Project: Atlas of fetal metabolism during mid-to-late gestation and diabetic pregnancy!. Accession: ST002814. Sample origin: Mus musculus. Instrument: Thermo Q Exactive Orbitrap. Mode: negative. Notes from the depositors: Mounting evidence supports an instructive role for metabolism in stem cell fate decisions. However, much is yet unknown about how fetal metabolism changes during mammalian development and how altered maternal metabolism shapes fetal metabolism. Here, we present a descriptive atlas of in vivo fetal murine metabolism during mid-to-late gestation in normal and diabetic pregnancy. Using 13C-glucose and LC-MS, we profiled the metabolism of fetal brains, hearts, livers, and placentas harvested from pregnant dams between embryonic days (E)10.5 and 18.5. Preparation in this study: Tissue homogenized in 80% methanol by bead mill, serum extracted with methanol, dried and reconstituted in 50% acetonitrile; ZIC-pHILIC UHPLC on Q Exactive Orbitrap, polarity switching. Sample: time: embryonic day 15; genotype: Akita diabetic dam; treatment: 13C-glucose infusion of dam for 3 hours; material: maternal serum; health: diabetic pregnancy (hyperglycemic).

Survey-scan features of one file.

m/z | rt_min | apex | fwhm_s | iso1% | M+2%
416.8407 | 18.01 | 5.0e4 | 54 | - | -
476.8147 | 18.01 | 3.0e4 | 118 | - | -
280.8812 | 18.01 | 2.7e4 | 61 | - | -
358.8454 | 18.01 | 2.3e4 | 86 | - | -
94.9682 | 18.01 | 2.0e4 | 104 | - | -
498.7962 | 18.01 | 1.9e4 | 68 | - | -
310.8841 | 18.01 | 1.5e4 | 111 | - | -
392.8326 | 18.07 | 4.5e4 | 114 | - | -
292.8739 | 18.07 | 2.4e4 | 89 | - | -
101.9792 | 18.07 | 2.0e4 | 86 | - | -
306.0018 | 18.07 | 1.4e4 | 199 | - | -
454.8340 | 18.13 | 2.1e4 | 237 | - | -
206.9484 | 18.19 | 1.3e5 | 316 | - | -
370.8504 | 18.19 | 4.8e4 | 241 | - | -
382.8620 | 18.19 | 1.6e4 | 118 | - | -
184.9311 | 18.25 | 3.1e4 | 82 | - | -
228.9305 | 18.31 | 2.5e5 | 313 | - | -
294.9021 | 18.31 | 9.0e4 | 248 | - | -
266.9280 | 18.31 | 4.1e4 | 292 | - | -
330.8582 | 18.31 | 3.2e4 | 292 | 30 | -
171.9586 | 18.31 | 2.7e4 | 223 | - | -
342.8711 | 18.31 | 2.5e4 | 216 | - | -
352.8400 | 18.31 | 2.3e4 | 185 | - | -
146.9643 | 18.37 | 1.5e4 | 89 | - | -
122.9659 | 18.43 | 4.5e5 | 316 | - | -
188.9378 | 18.43 | 3.7e5 | 309 | - | -
162.9589 | 18.43 | 8.3e4 | 313 | - | -
442.8281 | 18.43 | 2.7e4 | 129 | - | -
166.9558 | 18.49 | 1.2e5 | 316 | - | -
334.8944 | 18.49 | 5.2e4 | 195 | - | -
312.9128 | 18.49 | 3.7e4 | 220 | - | -
200.9558 | 18.55 | 9.7e4 | 302 | - | -
234.9435 | 18.55 | 5.5e4 | 299 | - | -
184.9887 | 18.61 | 2.8e4 | 36 | - | -
264.9072 | 18.61 | 2.2e4 | 248 | - | -
182.8957 | 18.67 | 7.5e4 | 18 | - | -
316.8911 | 18.67 | 3.1e4 | 285 | - | -
536.7803 | 18.73 | 2.2e4 | 135 | - | -
430.8164 | 18.73 | 1.9e4 | 265 | - | -
158.9423 | 18.79 | 4.9e4 | 302 | - | -
224.9144 | 18.79 | 4.1e4 | 261 | - | -
260.9223 | 18.79 | 2.5e4 | 278 | - | -
183.0289 | 18.85 | 1.1e5 | 104 | - | -
185.0270 | 18.85 | 3.1e4 | 107 | - | -
300.9154 | 18.85 | 2.4e4 | 295 | - | -
120.0108 | 18.85 | 1.5e4 | 248 | - | -
426.8529 | 18.90 | 1.5e4 | 230 | - | -
101.0591 | 19.02 | 3.4e5 | 35 | - | -
116.9268 | 19.20 | 8.7e4 | 289 | - | -
182.9549 | 19.26 | 7.4e4 | 113 | - | -
95.0042 | 19.26 | 1.4e4 | 25 | - | -
194.9044 | 19.32 | 5.0e4 | 237 | - | -
154.9456 | 19.38 | 4.0e4 | 202 | - | -
256.9011 | 19.38 | 3.0e4 | 292 | - | -
320.8891 | 19.44 | 2.7e4 | 274 | - | -
325.1828 | 19.44 | 1.7e4 | 196 | - | -
311.1674 | 19.49 | 1.8e4 | 224 | - | -
182.8970 | 19.56 | 9.4e4 | 35 | - | -
183.0265 | 19.56 | 6.1e4 | 28 | - | -
184.8932 | 19.56 | 3.0e4 | 81 | - | -
386.8452 | 19.56 | 1.6e4 | 143 | - | -
376.8587 | 19.67 | 8.1e4 | 291 | - | -
182.9795 | 19.67 | 3.2e4 | 35 | - | -
520.8064 | 19.67 | 3.2e4 | 294 | - | -
182.9427 | 19.67 | 2.6e4 | 35 | - | -
354.8768 | 19.73 | 1.4e5 | 284 | - | -
118.9499 | 19.73 | 3.4e4 | 298 | - | -
436.8238 | 19.91 | 2.9e4 | 298 | - | -
184.9887 | 19.97 | 2.7e4 | 46 | - | -
438.8589 | 19.97 | 1.6e4 | 291 | - | -
183.0266 | 20.03 | 7.2e4 | 21 | - | -
182.8952 | 20.03 | 5.6e4 | 21 | - | -
185.0248 | 20.03 | 2.3e4 | 64 | - | -
274.9175 | 20.15 | 1.6e4 | 271 | - | -
414.8430 | 20.20 | 7.3e4 | 279 | - | -
94.9812 | 20.26 | 2.0e4 | 28 | - | -
183.0295 | 20.32 | 8.2e4 | 18 | - | -
185.0278 | 20.32 | 2.8e4 | 46 | - | -
315.8837 | 20.38 | 3.8e4 | 280 | - | -
338.8999 | 20.38 | 1.4e4 | 274 | - | -
101.0591 | 20.44 | 3.2e5 | 18 | - | -
630.7758 | 20.50 | 1.5e4 | 227 | - | -
182.9548 | 20.56 | 6.6e4 | 49 | - | -
182.9919 | 20.56 | 5.4e4 | 28 | - | -
276.9246 | 20.56 | 4.0e4 | 245 | - | -
525.9705 | 20.56 | 1.6e4 | 265 | - | -
182.9261 | 20.56 | 1.5e4 | 32 | - | -
294.9102 | 20.62 | 7.4e4 | 288 | - | -
255.9174 | 20.62 | 3.4e4 | 288 | - | -
194.9630 | 20.62 | 3.2e4 | 281 | - | -
156.9472 | 20.62 | 1.5e4 | 260 | - | -
336.8663 | 20.67 | 8.1e4 | 295 | - | -
232.9482 | 20.67 | 4.2e4 | 249 | - | -
160.9631 | 20.67 | 3.8e4 | 295 | - | -
256.9146 | 20.67 | 2.4e4 | 280 | - | -
393.8606 | 20.67 | 2.0e4 | 264 | - | -
566.8376 | 20.67 | 1.8e4 | 220 | - | -
194.9508 | 20.74 | 2.1e5 | 295 | - | -
78.9574 | 20.74 | 2.4e4 | 361 | - | -
101.0591 | 20.79 | 3.4e5 | 73 | - | -
254.9179 | 20.79 | 3.3e5 | 284 | - | -
120.9706 | 20.79 | 2.2e5 | 347 | - | -
377.8582 | 20.79 | 1.5e4 | 280 | - | -
182.9899 | 20.85 | 8.2e4 | 115 | - | -
352.8942 | 20.85 | 2.5e4 | 256 | - | -
460.8405 | 20.85 | 2.3e4 | 291 | - | -
312.9022 | 20.85 | 1.7e4 | 252 | - | -
94.9817 | 20.91 | 1.9e4 | 81 | - | -
182.9347 | 21.08 | 1.0e5 | 56 | - | -
103.9973 | 21.08 | 2.0e4 | 313 | - | -
415.8429 | 21.08 | 1.9e4 | 254 | - | -
94.9691 | 21.08 | 1.9e4 | 151 | - | -
183.0275 | 21.14 | 9.2e4 | 45 | - | -
184.9887 | 21.14 | 2.8e4 | 56 | - | -
184.9517 | 21.14 | 2.3e4 | 241 | - | -
492.8331 | 21.14 | 2.2e4 | 249 | - | -
178.9739 | 21.20 | 3.9e4 | 299 | - | -
366.8493 | 21.20 | 1.5e4 | 100 | - | -
134.9839 | 21.26 | 9.8e4 | 299 | - | -
332.8947 | 21.26 | 9.0e4 | 276 | - | -
254.9295 | 21.26 | 3.7e4 | 267 | - | -
184.8947 | 21.26 | 1.9e4 | 83 | - | -
172.9687 | 21.32 | 4.4e5 | 284 | - | -
328.9235 | 21.32 | 3.4e5 | 276 | - | -
154.9705 | 21.32 | 7.6e4 | 256 | - | -
330.9204 | 21.32 | 3.5e4 | 269 | - | -
232.9357 | 21.32 | 2.5e4 | 263 | - | -
447.9940 | 21.32 | 1.8e4 | 259 | - | -
250.9465 | 21.37 | 4.9e5 | 270 | - | -
416.8303 | 21.37 | 2.5e4 | 213 | - | -
354.9016 | 21.37 | 2.4e4 | 244 | - | -
96.9585 | 21.37 | 2.0e4 | 306 | - | -
414.8812 | 21.37 | 1.6e4 | 224 | - | -
436.8643 | 21.37 | 1.5e4 | 210 | - | -
314.8845 | 21.43 | 2.0e5 | 279 | - | -
276.9001 | 21.43 | 4.2e4 | 291 | - | -
526.8455 | 21.43 | 2.0e4 | 192 | - | -
176.9403 | 21.49 | 3.0e4 | 284 | - | -
182.9454 | 21.49 | 3.0e4 | 31 | - | -
288.0690 | 21.49 | 2.0e4 | 213 | - | -
174.9658 | 21.49 | 1.8e4 | 270 | - | -
316.8813 | 21.60 | 2.0e4 | 251 | - | -
136.9604 | 21.60 | 1.9e4 | 315 | - | -
173.9684 | 21.66 | 2.8e4 | 274 | - | -
184.9516 | 21.66 | 2.3e4 | 149 | - | -
182.9872 | 21.72 | 8.4e4 | 66 | - | -
251.9460 | 21.72 | 5.2e4 | 262 | - | -
182.9973 | 21.72 | 2.3e4 | 49 | - | -
329.9229 | 21.78 | 5.3e4 | 258 | - | -
370.8920 | 21.78 | 2.6e4 | 231 | - | -
355.8764 | 21.83 | 2.3e4 | 284 | - | -
372.9129 | 21.83 | 1.9e4 | 268 | - | -
292.9150 | 21.89 | 3.9e4 | 242 | - | -
124.0387 | 21.95 | 2.5e4 | 403 | - | -
235.9522 | 21.95 | 2.3e4 | 196 | - | -
430.8712 | 21.95 | 1.8e4 | 238 | - | -
198.9654 | 21.95 | 1.4e4 | 231 | - | -
252.9433 | 22.01 | 3.7e4 | 252 | - | -
101.0591 | 22.07 | 3.3e5 | 28 | - | -
154.9581 | 22.07 | 1.1e5 | 284 | - | -
492.8580 | 22.07 | 2.1e4 | 213 | - | -
95.0036 | 22.07 | 1.5e4 | 45 | - | -
176.9343 | 22.12 | 6.6e4 | 230 | - | -
182.8944 | 22.12 | 4.0e4 | 28 | - | -
112.9343 | 22.12 | 2.0e4 | 110 | - | -
234.9248 | 22.12 | 1.6e4 | 256 | - | -
185.0282 | 22.18 | 1.7e4 | 66 | - | -
198.9162 | 22.24 | 1.7e4 | 170 | - | -
294.9223 | 22.24 | 1.5e4 | 274 | - | -
448.8687 | 22.41 | 1.5e4 | 217 | - | -
198.9480 | 22.47 | 3.3e4 | 263 | - | -
333.8945 | 22.47 | 1.6e4 | 262 | - | -
408.8987 | 22.47 | 1.6e4 | 193 | - | -
182.9905 | 22.52 | 8.1e4 | 21 | - | -
121.0390 | 22.52 | 1.4e4 | 357 | - | -
182.9370 | 22.58 | 8.3e4 | 14 | - | -
243.9793 | 22.58 | 3.8e4 | 354 | - | -
114.9499 | 22.64 | 5.1e4 | 209 | - | -
125.0339 | 22.70 | 1.9e4 | 55 | - | -
184.9656 | 22.75 | 1.8e5 | 319 | - | -
183.0290 | 22.75 | 8.4e4 | 27 | - | -
312.0098 | 22.75 | 8.3e4 | 258 | - | -
290.0280 | 22.75 | 7.3e4 | 265 | - | -
109.0391 | 22.75 | 3.7e4 | 51 | - | -
377.9811 | 22.75 | 3.3e4 | 37 | - | -
272.9206 | 22.75 | 2.8e4 | 24 | - | -
136.0499 | 22.75 | 1.9e4 | 48 | - | -
316.0434 | 22.75 | 1.9e4 | 254 | - | -
355.9993 | 22.75 | 1.7e4 | 44 | - | -
172.9563 | 22.81 | 5.0e5 | 24 | - | -
134.9714 | 22.81 | 7.0e4 | 268 | - | -
106.0394 | 22.81 | 5.4e4 | 17 | - | -
272.0175 | 22.81 | 4.9e4 | 219 | - | -
156.9534 | 22.81 | 2.6e4 | 40 | - | -
83.0235 | 22.81 | 2.6e4 | 55 | - | -
498.8237 | 22.81 | 2.6e4 | 265 | - | -
234.9311 | 22.81 | 1.9e4 | 40 | - | -
182.9352 | 22.86 | 1.0e5 | 40 | - | -
182.9872 | 22.86 | 8.8e4 | 37 | - | -
392.8613 | 22.86 | 7.1e4 | 279 | - | -
194.9385 | 22.86 | 5.2e4 | 47 | - | -
207.0105 | 22.86 | 1.9e4 | 17 | - | -
311.1673 | 22.92 | 2.5e5 | 20 | 20 | -
325.1826 | 22.92 | 2.4e5 | 20 | 18 | -
406.9004 | 22.92 | 1.5e5 | 271 | 21 | -
235.1200 | 22.92 | 1.4e5 | 20 | 14 | -
297.1515 | 22.92 | 9.4e4 | 20 | 15 | -
292.1907 | 22.92 | 7.8e4 | 20 | 23 | -
339.1982 | 22.92 | 6.2e4 | 20 | - | -
221.1532 | 22.92 | 5.1e4 | 20 | - | -
264.1593 | 22.92 | 4.3e4 | 23 | - | -
265.1467 | 22.92 | 3.5e4 | 20 | - | -
182.9972 | 22.92 | 3.0e4 | 23 | - | -
253.1434 | 22.92 | 2.9e4 | 30 | - | -
235.1324 | 22.92 | 2.6e4 | 13 | - | -
277.1830 | 22.92 | 2.3e4 | 13 | - | -
291.1989 | 22.92 | 2.3e4 | 17 | - | -
148.9507 | 22.92 | 2.2e4 | 13 | - | -
305.2143 | 22.92 | 1.9e4 | 13 | - | -
207.1375 | 22.92 | 1.9e4 | 20 | - | -
274.1801 | 22.92 | 1.7e4 | 13 | - | -
299.2578 | 22.92 | 1.6e4 | 13 | - | -
234.1486 | 22.92 | 1.6e4 | 17 | - | -
308.0560 | 22.92 | 1.5e4 | 364 | - | -
189.1300 | 22.97 | 7.2e4 | 17 | - | -
276.1954 | 22.97 | 3.5e4 | 17 | - | -
488.8746 | 22.97 | 2.2e4 | 17 | - | -
185.0282 | 22.97 | 2.2e4 | 13 | - | -
361.2584 | 22.97 | 2.0e4 | 13 | - | -
494.8659 | 22.97 | 2.0e4 | 17 | - | -
195.1013 | 22.97 | 1.6e4 | 17 | - | -
236.1644 | 22.97 | 1.6e4 | 17 | - | -
172.9563 | 23.03 | 5.9e5 | 30 | - | -
235.1801 | 23.03 | 1.1e5 | 17 | 13 | -
154.9456 | 23.03 | 6.8e4 | 54 | - | -
173.9559 | 23.03 | 5.7e4 | 51 | - | -
490.8717 | 23.03 | 4.9e4 | 17 | - | -
174.9530 | 23.03 | 3.9e4 | 58 | - | -
247.1803 | 23.03 | 3.9e4 | 13 | - | -
184.8920 | 23.03 | 3.8e4 | 118 | - | -
492.8691 | 23.03 | 3.8e4 | 17 | - | -
160.0750 | 23.03 | 2.8e4 | 17 | - | -
133.0641 | 23.03 | 2.5e4 | 20 | - | -
278.1861 | 23.03 | 2.3e4 | 16 | - | -
248.1644 | 23.03 | 1.9e4 | 20 | - | -
174.9455 | 23.03 | 1.9e4 | 289 | - | -
226.1798 | 23.03 | 1.8e4 | 41 | - | -
329.2866 | 23.03 | 1.5e4 | 27 | - | -
458.8370 | 23.03 | 1.4e4 | 95 | - | -
232.9233 | 23.08 | 7.6e4 | 54 | - | -
233.1897 | 23.08 | 4.0e4 | 17 | - | -
182.9451 | 23.08 | 3.1e4 | 34 | - | -
167.1173 | 23.08 | 2.7e4 | 23 | - | -
208.9332 | 23.08 | 2.4e4 | 48 | - | -
310.9006 | 23.08 | 1.7e4 | 58 | - | -
219.0874 | 23.08 | 1.5e4 | 23 | - | -
235.9522 | 23.14 | 6.1e4 | 24 | - | -
248.9719 | 23.14 | 4.0e4 | 17 | - | -
163.1110 | 23.14 | 2.4e4 | 17 | - | -
127.9465 | 23.14 | 1.6e4 | 55 | - | -
219.1393 | 23.14 | 1.5e4 | 82 | - | -
191.0181 | 23.19 | 3.3e5 | 41 | 18 | 9
194.9044 | 23.19 | 4.7e4 | 41 | - | -
343.0617 | 23.19 | 4.4e4 | 66 | - | -
182.9812 | 23.19 | 2.4e4 | 59 | - | -
272.8819 | 23.19 | 1.6e4 | 38 | - | -
182.9551 | 23.25 | 9.0e4 | 108 | - | -
120.0437 | 23.25 | 3.4e4 | 31 | - | -
94.9829 | 23.25 | 1.8e4 | 27 | - | -
96.9758 | 23.31 | 1.1e5 | 86 | - | -
411.0877 | 23.31 | 6.2e4 | 67 | - | -
291.0821 | 23.31 | 3.8e4 | 49 | - | -
94.9689 | 23.31 | 3.4e4 | 63 | - | -
182.9279 | 23.31 | 2.4e4 | 10 | - | -
484.8771 | 23.31 | 1.9e4 | 84 | - | -
111.0071 | 23.31 | 1.6e4 | 86 | - | -
252.9230 | 23.31 | 1.5e4 | 42 | - | -
184.9299 | 23.37 | 2.4e4 | 35 | - | -
510.8733 | 23.37 | 1.7e4 | 55 | - | -
329.0287 | 23.37 | 1.7e4 | 31 | - | -
135.9434 | 23.48 | 2.1e5 | 141 | 4 | -
184.9860 | 23.48 | 3.8e4 | 42 | - | -
96.9832 | 23.48 | 2.9e4 | 169 | - | -
184.9364 | 23.48 | 2.4e4 | 80 | - | -
94.9756 | 23.48 | 2.0e4 | 39 | - | -
182.9905 | 23.54 | 1.1e5 | 70 | - | -
336.8968 | 23.54 | 9.8e4 | 180 | - | -
184.9882 | 23.54 | 3.7e4 | 66 | - | -
344.0041 | 23.54 | 2.8e4 | 107 | - | -
183.0276 | 23.60 | 1.1e5 | 71 | - | -
95.0033 | 23.60 | 3.4e4 | 56 | - | -
116.9328 | 23.66 | 2.7e4 | 107 | - | -
182.9540 | 23.72 | 8.6e4 | 72 | - | -
94.9541 | 23.72 | 3.3e4 | 101 | - | -
184.9509 | 23.72 | 3.1e4 | 200 | - | -
165.9952 | 23.72 | 2.1e4 | 140 | - | -
414.8736 | 23.72 | 1.6e4 | 81 | - | -
182.9692 | 23.78 | 6.7e4 | 76 | - | -
114.9346 | 23.78 | 6.1e4 | 111 | - | -
94.9820 | 23.78 | 1.9e4 | 75 | - | -
171.4974 | 23.78 | 1.8e4 | 82 | - | -
182.9952 | 23.84 | 3.8e4 | 21 | - | -
184.9327 | 23.84 | 3.6e4 | 96 | - | -
182.9488 | 23.84 | 3.0e4 | 110 | - | -
335.9006 | 23.84 | 2.8e4 | 159 | - | -
184.9937 | 23.84 | 1.5e4 | 28 | - | -
139.9364 | 23.90 | 1.5e4 | 138 | - | -
137.9388 | 23.96 | 7.8e4 | 149 | - | -
337.8965 | 23.96 | 2.4e4 | 137 | - | -
440.8703 | 24.02 | 2.6e4 | 149 | - | -
167.0521 | 24.02 | 1.6e4 | 107 | - | -
182.9343 | 24.13 | 1.0e5 | 18 | - | -
182.9412 | 24.13 | 2.6e4 | 25 | - | -
480.8623 | 24.13 | 1.5e4 | 160 | - | -
182.8960 | 24.20 | 1.2e5 | 105 | - | -
343.9931 | 24.20 | 8.7e4 | 114 | 14 | -
184.9854 | 24.20 | 4.1e4 | 32 | - | -
379.9072 | 24.26 | 2.0e4 | 177 | - | -
94.9690 | 24.43 | 3.1e4 | 96 | - | -
182.9544 | 24.56 | 9.9e4 | 93 | - | -
185.0282 | 24.56 | 2.6e4 | 64 | - | -
94.9550 | 24.56 | 2.0e4 | 79 | - | -
182.9559 | 24.61 | 7.5e4 | 21 | - | -
184.9513 | 24.67 | 2.8e4 | 47 | - | -
182.9326 | 24.73 | 9.6e4 | 39 | - | -
291.0821 | 24.79 | 5.5e5 | 11 | - | -
191.0181 | 24.79 | 2.2e5 | 14 | 17 | -
182.9735 | 24.79 | 3.9e4 | 153 | - | -
123.0421 | 24.79 | 1.8e4 | 18 | - | -
182.9809 | 24.85 | 3.4e4 | 29 | - | -
278.9272 | 24.85 | 1.5e4 | 251 | - | -
182.9436 | 24.91 | 3.2e4 | 32 | - | -
182.9786 | 24.91 | 2.9e4 | 92 | - | -
166.0293 | 24.91 | 2.3e4 | 164 | - | -
182.8966 | 25.21 | 1.3e5 | 14 | - | -
184.8925 | 25.21 | 4.0e4 | 14 | - | -
166.0451 | 25.26 | 1.8e4 | 50 | - | -
183.0275 | 25.45 | 1.2e5 | 32 | - | -
182.9905 | 25.45 | 1.2e5 | 93 | - | -
184.9879 | 25.45 | 4.1e4 | 53 | - | -
185.0258 | 25.45 | 4.1e4 | 60 | - | -
95.0038 | 25.45 | 2.2e4 | 100 | - | -
184.9324 | 25.56 | 4.5e4 | 117 | - | -
182.9539 | 25.62 | 8.8e4 | 95 | - | -
182.9870 | 25.80 | 1.1e5 | 113 | - | -
183.0301 | 25.80 | 8.4e4 | 17 | - | -
182.9976 | 25.85 | 3.0e4 | 32 | - | -
167.0521 | 25.91 | 2.2e4 | 117 | - | -
184.9859 | 26.03 | 4.3e4 | 67 | - | -
182.9954 | 26.03 | 3.6e4 | 28 | - | -
184.9512 | 26.03 | 3.0e4 | 102 | - | -
166.0743 | 26.03 | 2.3e4 | 81 | - | -
169.0855 | 26.03 | 1.6e4 | 71 | - | -
184.9312 | 26.14 | 4.2e4 | 57 | - | -
166.0293 | 26.14 | 2.5e4 | 96 | - | -
79.9554 | 26.20 | 2.6e4 | 224 | - | -
167.0520 | 26.20 | 1.9e4 | 39 | - | -
182.9433 | 26.32 | 3.4e4 | 18 | - | -
106.0394 | 26.32 | 1.5e4 | 64 | - | -
183.0273 | 26.56 | 1.1e5 | 18 | - | -
182.9267 | 26.68 | 2.2e4 | 21 | - | -
182.9373 | 26.74 | 1.3e5 | 46 | - | -
182.9913 | 26.74 | 9.5e4 | 43 | - | -
165.9974 | 26.74 | 2.3e4 | 46 | - | -
166.1107 | 26.74 | 2.3e4 | 17 | - | -
94.9550 | 26.74 | 1.5e4 | 46 | - | -
182.8980 | 26.80 | 1.2e5 | 39 | - | -
183.0292 | 26.80 | 1.0e5 | 32 | - | -
94.9912 | 26.92 | 2.0e4 | 14 | - | -
167.0519 | 26.92 | 1.7e4 | 18 | - | -
184.9336 | 27.04 | 4.1e4 | 67 | - | -
183.0268 | 27.38 | 1.0e5 | 38 | - | -
167.0519 | 27.44 | 1.9e4 | 17 | - | -
79.9554 | 27.50 | 2.9e4 | 88 | - | -
182.9979 | 27.55 | 2.0e4 | 28 | - | -
182.9866 | 27.67 | 8.9e4 | 24 | - | -
